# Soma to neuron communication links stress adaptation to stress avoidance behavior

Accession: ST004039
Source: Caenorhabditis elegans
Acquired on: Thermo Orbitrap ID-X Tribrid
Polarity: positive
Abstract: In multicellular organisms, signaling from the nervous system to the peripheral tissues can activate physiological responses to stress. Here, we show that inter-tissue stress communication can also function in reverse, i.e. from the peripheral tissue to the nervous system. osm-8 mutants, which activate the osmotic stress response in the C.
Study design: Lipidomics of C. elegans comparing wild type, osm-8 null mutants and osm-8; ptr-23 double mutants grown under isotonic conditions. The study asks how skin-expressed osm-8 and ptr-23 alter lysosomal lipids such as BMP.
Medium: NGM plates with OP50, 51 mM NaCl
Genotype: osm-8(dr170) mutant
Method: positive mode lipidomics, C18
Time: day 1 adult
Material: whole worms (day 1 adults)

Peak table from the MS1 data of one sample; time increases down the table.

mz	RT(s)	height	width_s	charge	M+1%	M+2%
864.6893	1101	2.5e5	6	1	51	-
720.6133	1103	4.2e5	6	1	51	-
607.5658	1103	3.0e5	6	-	-	-
748.6458	1103	2.6e5	8	-	-	-
624.5924	1103	2.5e5	6	-	-	-
830.7187	1103	1.4e5	20	-	-	-
874.7326	1107	2.7e5	8	-	-	-
985.7942	1107	1.0e5	9	1	52	-
682.5976	1109	1.8e5	9	1	42	-
666.6031	1110	2.3e5	8	-	-	-
891.7514	1112	1.7e5	11	1	59	-
648.6286	1113	6.5e5	6	1	53	-
636.6288	1113	5.5e5	8	-	-	-
720.6134	1113	4.8e5	9	1	53	-
688.6210	1113	3.7e5	8	-	-	-
699.5530	1115	3.9e5	6	-	-	-
764.6757	1115	2.3e5	6	-	-	-
812.6549	1115	2.1e5	6	1	62	-
840.6859	1115	1.4e5	6	-	-	-
756.6707	1116	7.7e5	6	1	56	-
784.7021	1116	7.4e5	6	1	43	-
624.6286	1118	4.2e5	6	1	39	-
856.7232	1118	3.9e5	8	1	50	-
999.8101	1118	1.8e5	6	1	61	-
982.7832	1118	1.4e5	6	-	-	-
1126.7471	1119	2.8e5	6	-	-	-
1154.7781	1119	2.7e5	6	-	-	-
843.7305	1119	1.7e5	9	-	-	-
654.6394	1121	2.7e5	6	-	-	-
688.6210	1124	7.2e5	6	1	47	-
658.6107	1124	4.3e5	6	1	41	-
618.6180	1124	4.2e5	8	1	50	-
711.6971	1124	2.2e5	6	1	53	-
723.7335	1124	2.1e5	6	-	-	-
816.6474	1127	2.8e5	8	1	56	-
720.6470	1127	2.0e5	6	-	-	-
734.6291	1129	9.3e5	6	1	51	-
1030.7830	1129	4.4e5	8	1	60	27
762.6603	1129	3.9e5	6	1	51	-
736.6454	1130	7.0e5	6	1	48	-
682.5977	1130	2.6e5	6	1	46	-
1004.7672	1130	2.4e5	8	1	73	-
713.5687	1130	2.2e5	6	-	-	-
720.6138	1130	1.9e5	8	-	-	-
749.6397	1130	1.5e5	6	-	-	-
656.5822	1130	1.3e5	14	-	-	-
746.6288	1130	1.3e5	20	1	65	-
698.6444	1132	3.4e5	6	-	-	-
626.6081	1133	8.1e5	5	-	-	-
598.5767	1133	8.0e5	6	-	-	-
581.5502	1133	5.8e5	5	-	-	-
668.6551	1133	4.1e5	5	-	-	-
784.6448	1133	9.7e4	14	1	55	-
772.6447	1135	2.1e5	9	1	52	-
638.6082	1135	1.9e5	8	-	-	-
800.6763	1136	1.2e5	6	-	-	-
886.6914	1138	3.5e5	6	-	-	-
914.7224	1138	1.4e5	5	-	-	-
662.6445	1139	3.4e5	6	-	-	-
962.7233	1141	8.7e5	5	1	78	-
990.7545	1141	3.4e5	5	-	-	-
1018.7829	1142	4.2e5	8	1	54	-
750.6603	1142	3.7e5	8	-	-	-
713.6845	1142	2.3e5	6	-	-	-
830.6630	1142	1.0e5	14	-	-	-
1006.7835	1142	1.0e5	11	1	47	-
727.5844	1142	9.6e4	6	-	-	-
722.6291	1144	8.4e5	8	1	50	-
638.6444	1144	7.4e5	6	1	45	-
609.5817	1144	3.4e5	6	-	-	-
825.6867	1144	3.4e5	6	1	73	-
912.7071	1144	1.4e5	8	1	50	-
762.6605	1145	5.6e5	6	1	55	16
739.5842	1145	2.4e5	6	-	-	-
996.7987	1145	1.6e5	6	-	-	-
804.7072	1145	1.2e5	9	-	-	-
775.6561	1145	1.1e5	8	-	-	-
696.6133	1147	6.7e5	8	1	45	-
798.6605	1147	3.2e5	6	1	49	-
724.6454	1147	2.5e5	6	1	53	-
784.6442	1147	1.5e5	6	-	-	-
1013.8260	1147	1.3e5	8	1	79	-
668.6186	1147	1.0e5	12	-	-	-
607.5655	1148	7.0e5	6	-	-	-
647.5582	1148	6.4e5	8	1	49	-
662.6443	1148	6.1e5	6	1	46	-
702.6367	1148	3.9e5	6	1	44	-
670.6345	1148	3.0e5	6	-	-	-
874.6913	1148	1.3e5	12	1	69	-
650.6444	1150	4.5e5	8	1	43	-
812.6546	1150	3.4e5	6	1	72	-
596.5974	1150	2.1e5	8	1	47	-
864.7646	1150	1.1e5	9	-	-	-
712.6810	1151	5.9e5	6	1	54	-
760.6445	1151	2.5e5	21	1	46	-
626.6080	1153	4.0e5	6	-	-	-
856.6791	1153	1.6e5	8	1	58	-
751.6624	1154	2.5e5	17	-	-	-
727.5846	1154	1.6e5	8	-	-	-
862.6916	1154	1.6e5	9	1	76	-
966.7521	1156	1.5e5	11	1	74	-
938.7228	1157	4.0e5	8	1	64	-
956.7676	1157	1.2e5	12	1	81	-
1044.7987	1157	1.1e5	8	-	-	-
753.5999	1159	5.8e5	6	1	66	-
789.6711	1159	4.3e5	6	1	52	-
818.7231	1159	3.0e5	6	-	-	-
710.6292	1159	2.8e5	15	1	44	-
984.7975	1159	1.4e5	8	-	-	-
812.6760	1159	1.3e5	9	-	-	-
742.6709	1160	7.8e5	6	1	54	-
964.7388	1162	4.6e5	6	1	65	-
676.6597	1162	3.4e5	6	-	-	-
852.7068	1162	1.9e5	11	-	-	-
722.6292	1164	9.6e5	8	1	52	-
750.6601	1164	4.4e5	5	-	-	-
824.6760	1164	3.7e5	8	1	58	-
1008.7987	1164	3.1e5	8	1	62	29
900.7069	1165	7.6e5	6	1	54	-
786.6606	1165	3.8e5	11	1	61	-
327.1803	1165	1.2e5	20	-	-	-
926.7225	1165	1.2e5	8	-	-	-
774.6604	1167	6.8e5	17	1	58	-
890.7802	1167	2.6e5	12	1	56	-
662.6445	1167	1.3e5	8	-	-	-
652.6597	1168	2.4e5	6	-	-	-
850.6914	1168	2.4e5	12	1	75	-
664.6238	1168	1.5e5	6	-	-	-
1032.7983	1170	5.8e5	8	1	70	37
1020.7978	1170	1.0e5	20	1	75	-
964.7384	1171	3.9e5	6	1	65	-
664.6602	1171	3.8e5	15	1	41	-
982.7832	1171	2.5e5	14	1	59	-
726.6966	1173	4.6e5	6	1	65	-
844.6781	1173	1.5e5	9	-	-	-
776.6763	1174	9.3e5	6	1	51	-
812.6762	1174	5.2e5	8	1	59	-
753.5998	1174	2.8e5	6	-	-	-
982.8195	1174	1.8e5	6	-	-	-
914.7228	1176	9.2e5	8	1	62	-
888.7071	1176	6.7e5	6	1	54	-
876.7070	1176	4.4e5	12	1	60	-
765.6797	1176	3.1e5	11	1	33	-
741.6001	1176	1.7e5	20	1	49	-
840.7078	1176	1.7e5	12	-	-	-
800.6760	1177	9.4e5	11	1	49	-
968.8036	1177	5.2e5	6	1	65	-
690.6391	1177	4.5e5	6	1	58	-
828.7059	1177	3.7e5	12	-	-	-
718.6705	1177	2.5e5	6	-	-	-
718.5383	1177	2.3e5	6	-	-	-
888.7644	1177	1.8e5	9	1	61	-
1013.8617	1177	1.6e5	8	1	64	-
956.8025	1177	1.2e5	9	-	-	-
864.7070	1179	4.5e5	15	1	61	-
684.6135	1179	2.1e5	11	-	-	-
996.7986	1180	6.2e5	8	1	69	25
676.6599	1182	8.6e5	6	-	-	-
413.2660	1182	6.2e5	119	1	30	-
704.6913	1182	5.2e5	6	-	-	-
968.7694	1182	4.5e5	6	1	69	-
858.6940	1182	3.2e5	8	-	-	-
626.6081	1182	1.3e5	11	-	-	-
926.7802	1182	1.0e5	14	-	-	-
678.6768	1183	2.7e5	8	1	57	-
826.6916	1185	9.7e5	9	1	62	-
803.6866	1185	9.6e5	6	1	51	-
970.8190	1185	6.3e5	8	1	80	-
846.7541	1185	6.3e5	6	1	61	-
892.7957	1185	2.0e5	21	1	71	-
992.8013	1185	1.6e5	8	-	-	-
1046.8138	1185	1.1e5	9	1	101	-
813.6796	1186	2.2e5	8	-	-	-
876.7644	1186	1.5e5	53	-	-	-
652.6234	1186	1.2e5	8	-	-	-
931.8143	1186	1.1e5	21	-	-	-
1010.8143	1188	9.6e5	6	1	69	29
966.7542	1188	6.0e5	6	1	72	-
838.6913	1188	5.8e5	8	1	59	-
930.7537	1188	5.4e5	9	1	64	32
724.6447	1188	4.7e5	8	1	50	-
1016.8035	1188	3.5e5	6	-	-	-
907.6780	1188	2.3e5	8	1	52	-
666.6754	1188	2.2e5	11	-	-	-
1022.8141	1188	1.8e5	12	1	50	-
1097.9189	1188	1.7e5	6	1	94	-
942.8116	1188	1.1e5	36	1	67	-
1032.7963	1188	1.0e5	12	-	-	-
890.7226	1189	6.9e5	18	1	69	-
678.6392	1189	5.6e5	6	1	47	-
984.7989	1189	5.5e5	8	1	60	23
716.6549	1189	3.8e5	8	1	48	-
706.6706	1189	2.4e5	8	-	-	-
744.6865	1189	2.0e5	9	1	32	-
793.6313	1189	1.5e5	12	-	-	-
719.6657	1189	1.4e5	8	-	-	-
748.7172	1189	1.3e5	6	-	-	-
702.6756	1191	1.9e5	6	-	-	-
928.7957	1191	1.2e5	62	-	-	-
858.7537	1191	1.1e5	11	-	-	-
779.6948	1192	9.2e5	8	1	26	-
820.7388	1192	4.0e5	8	1	47	-
755.6155	1192	3.3e5	9	1	55	-
996.8340	1192	1.5e5	8	-	-	-
847.7574	1194	6.3e5	8	-	-	-
818.7035	1194	4.2e5	8	1	31	-
918.8118	1195	4.3e5	8	1	55	-
890.7807	1195	2.2e5	14	-	-	-
891.7838	1195	2.1e5	9	-	-	-
882.7425	1195	1.1e5	11	-	-	-
998.8141	1197	6.1e5	15	1	59	21
624.6285	1197	3.2e5	11	-	-	-
857.6625	1197	1.4e5	8	-	-	-
1085.9188	1197	1.3e5	17	1	91	-
844.7228	1197	9.8e4	8	-	-	-
666.6394	1198	8.6e5	6	-	-	-
933.6934	1198	5.3e5	6	-	-	-
736.7177	1198	4.5e5	6	-	-	-
969.7702	1198	3.6e5	14	-	-	-
807.6469	1198	2.7e5	9	1	55	-
872.7699	1198	2.7e5	6	1	50	-
954.7540	1198	2.4e5	6	-	-	-
707.6673	1198	2.1e5	9	-	-	-
883.6777	1198	1.8e5	11	-	-	-
819.6468	1198	1.7e5	8	-	-	-
738.6604	1200	5.7e5	9	1	54	-
647.6333	1200	2.9e5	8	1	53	-
664.6599	1201	7.3e5	9	1	35	-
776.7484	1201	6.2e5	6	-	-	-
734.7381	1201	5.1e5	9	1	55	-
769.6312	1201	5.0e5	6	1	51	-
692.6916	1201	4.7e5	8	1	64	-
690.6756	1201	2.8e5	8	-	-	-
794.7140	1201	2.8e5	6	-	-	-
845.6624	1201	1.7e5	9	1	54	-
1036.8290	1201	1.3e5	6	-	-	-
835.7577	1203	3.6e5	9	-	-	-
906.8108	1203	2.5e5	8	1	91	-
932.8268	1203	2.3e5	17	1	61	-
871.6782	1203	2.0e5	15	1	58	-
870.7419	1203	1.7e5	11	-	-	-
984.8329	1203	1.6e5	9	-	-	-
911.7888	1203	1.0e5	6	-	-	-
947.7095	1205	4.6e5	6	-	-	-
916.7957	1205	2.4e5	21	1	76	-
1018.8187	1205	2.0e5	8	1	70	-
982.8188	1205	1.8e5	12	-	-	-
944.8265	1205	1.4e5	34	-	-	-
878.7796	1205	1.1e5	44	-	-	-
960.8580	1205	1.0e5	17	-	-	-
1024.8296	1206	8.3e5	6	1	67	27
968.7701	1206	3.8e5	11	-	-	-
1111.9352	1206	2.1e5	8	1	77	-
946.7707	1206	1.8e5	6	-	-	-
858.7402	1206	1.4e5	14	-	-	-
986.8150	1206	1.3e5	6	-	-	-
879.7831	1206	1.0e5	6	-	-	-
661.6491	1208	9.1e5	5	-	-	-
719.7023	1208	6.9e5	8	-	-	-
666.6393	1208	4.3e5	6	-	-	-
683.6309	1208	3.7e5	5	-	-	-
724.7174	1208	3.1e5	5	-	-	-
909.6931	1208	2.7e5	8	-	-	-
788.7489	1208	2.5e5	6	-	-	-
934.7742	1208	2.4e5	8	-	-	-
833.6627	1208	1.9e5	12	1	56	-
897.6933	1208	1.9e5	9	-	-	-
718.6705	1209	5.7e5	9	1	53	-
998.8468	1209	4.4e5	17	1	62	-
1095.9399	1209	1.7e5	6	1	64	-
1099.9689	1209	1.4e5	9	-	-	-
896.7564	1209	1.3e5	17	-	-	-
802.7639	1209	1.2e5	6	-	-	-
893.7986	1209	1.1e5	20	-	-	-
994.8189	1211	5.6e5	8	1	64	-
859.6776	1211	2.7e5	6	-	-	-
884.7591	1211	2.2e5	11	-	-	-
920.8242	1211	2.0e5	27	1	47	-
935.7093	1211	1.8e5	8	-	-	-
905.7990	1211	1.7e5	26	-	-	-
988.8312	1211	1.4e5	12	1	64	-
1081.9244	1211	1.3e5	9	-	-	-
924.7122	1211	1.2e5	8	-	-	-
832.7203	1212	6.6e5	6	-	-	-
732.7228	1212	5.6e5	6	-	-	-
930.8103	1212	2.3e5	11	1	72	-
970.8193	1212	1.9e5	8	-	-	-
530.3685	1212	1.1e5	47	-	-	-
1012.8298	1214	6.4e5	6	1	60	-
959.7879	1214	5.2e5	11	-	-	-
922.7727	1214	1.7e5	15	-	-	-
458.3111	1214	1.5e5	98	-	-	-
1099.9332	1214	1.3e5	20	-	-	-
996.8344	1215	9.0e5	8	1	78	-
972.8016	1215	4.3e5	12	1	77	-
821.6624	1215	2.7e5	12	1	64	-
904.7957	1215	2.7e5	21	-	-	-
1084.9435	1215	2.5e5	8	-	-	-
1020.8335	1215	2.0e5	14	-	-	-
730.7070	1215	1.4e5	6	-	-	-
982.8191	1217	4.4e5	9	1	67	-
685.6101	1217	4.0e5	6	-	-	-
722.6846	1217	3.8e5	6	-	-	-
794.7234	1217	3.0e5	6	-	-	-
744.6863	1217	2.3e5	8	-	-	-
274.2739	1217	2.1e5	489	-	-	-
887.7879	1217	1.9e5	24	-	-	-
734.7020	1217	1.8e5	8	-	-	-
1038.8452	1217	1.7e5	12	-	-	-
418.3162	1217	9.8e4	30	-	-	-
706.6705	1218	1.0e6	8	1	53	-
849.7728	1218	6.4e5	8	-	-	-
808.7294	1218	5.2e5	8	-	-	-
783.6468	1218	4.6e5	8	1	57	-
1008.8352	1218	2.6e5	8	1	84	-
736.7182	1218	2.1e5	14	-	-	-
946.8421	1218	1.5e5	12	-	-	-
984.8340	1220	6.1e5	11	-	-	-
460.3631	1220	4.3e5	107	-	-	-
885.6934	1220	3.2e5	11	1	63	-
951.8206	1220	2.2e5	11	-	-	-
376.2692	1220	1.9e5	259	-	-	-
926.7809	1220	1.4e5	8	-	-	-
984.8005	1221	9.5e5	9	1	71	-
750.5580	1221	6.5e5	98	-	-	-
901.8044	1221	5.7e5	9	-	-	-
911.7088	1221	4.7e5	8	1	58	-
1026.8454	1221	2.9e5	9	1	64	-
847.6780	1221	2.2e5	14	1	64	-
488.3944	1221	1.8e5	65	-	-	-
362.2536	1221	1.7e5	91	-	-	-
486.3424	1221	1.1e5	58	-	-	-
942.8113	1221	1.0e5	12	-	-	-
1010.8498	1223	9.0e5	6	1	66	-
699.6257	1223	8.3e5	5	-	-	-
936.7897	1223	5.6e5	8	-	-	-
976.8320	1223	5.2e5	8	1	66	-
835.6779	1223	3.3e5	11	1	60	-
737.7208	1223	1.6e5	9	-	-	-
488.3579	1223	1.5e5	75	-	-	-
752.5645	1223	1.5e5	46	-	-	-
578.3895	1223	1.2e5	18	-	-	-
703.5391	1223	1.2e5	49	-	-	-
562.3582	1223	1.1e5	46	-	-	-
585.4764	1223	1.1e5	38	-	-	-
771.6467	1223	1.1e5	11	-	-	-
1023.8536	1223	1.0e5	11	-	-	-
442.2797	1223	1.0e5	20	-	-	-
863.7887	1224	9.6e5	18	-	-	-
797.6624	1224	4.7e5	8	1	64	-
985.8378	1224	3.5e5	14	-	-	-
1111.9704	1224	2.3e5	18	1	57	-
837.7719	1224	2.0e5	11	-	-	-
720.7216	1226	1.0e6	6	1	50	-
675.6646	1226	7.7e5	6	1	48	-
748.7172	1226	7.7e5	6	-	-	-
1097.9553	1226	7.2e5	8	1	82	-
1083.9399	1226	6.8e5	6	1	64	-
822.7433	1226	6.0e5	12	-	-	-
939.8194	1226	6.0e5	8	-	-	-
733.7180	1226	4.4e5	6	-	-	-
738.7332	1226	4.3e5	8	-	-	-
873.6935	1226	4.0e5	8	1	63	-
718.7071	1226	3.1e5	6	-	-	-
1072.9438	1226	1.4e5	9	-	-	-
790.7643	1227	9.7e5	6	1	75	-
809.6623	1227	9.7e5	6	1	59	-
926.8154	1227	6.5e5	17	1	72	-
961.8013	1227	5.3e5	9	-	-	-
886.7751	1227	4.6e5	12	-	-	-
990.8480	1227	4.6e5	11	1	55	-
861.6935	1227	3.0e5	12	1	57	-
450.3576	1227	1.5e5	105	-	-	-
1003.8515	1227	1.2e5	8	-	-	-
1085.9545	1229	6.2e5	8	1	89	30
924.7922	1229	3.8e5	14	-	-	-
746.7016	1229	2.7e5	8	1	49	-
430.3160	1229	2.2e5	32	-	-	-
465.3767	1229	1.7e5	40	-	-	-
1016.8630	1229	1.5e5	11	1	87	-
933.8294	1229	1.0e5	12	-	-	-
689.6800	1231	9.1e5	5	-	-	-
809.7423	1231	9.0e5	6	1	27	-
912.7910	1231	8.5e5	8	-	-	-
851.7888	1231	5.4e5	8	-	-	-
887.7087	1231	5.3e5	6	1	52	-
974.8153	1231	4.8e5	6	1	65	-
754.6909	1231	4.3e5	8	-	-	-
986.8172	1231	3.8e5	6	1	62	-
1024.8659	1231	1.4e5	17	1	62	-
518.3684	1231	1.3e5	29	-	-	-
480.3165	1231	1.1e5	47	-	-	-
492.3529	1231	1.1e5	50	-	-	-
400.3055	1231	1.0e5	21	-	-	-
682.6704	1232	5.0e5	8	1	51	-
752.7490	1232	4.5e5	8	1	51	-
432.3317	1232	2.3e5	84	-	-	-
665.6441	1232	2.1e5	6	-	-	-
518.3320	1232	1.6e5	21	-	-	-
964.8320	1234	6.6e5	14	1	74	-
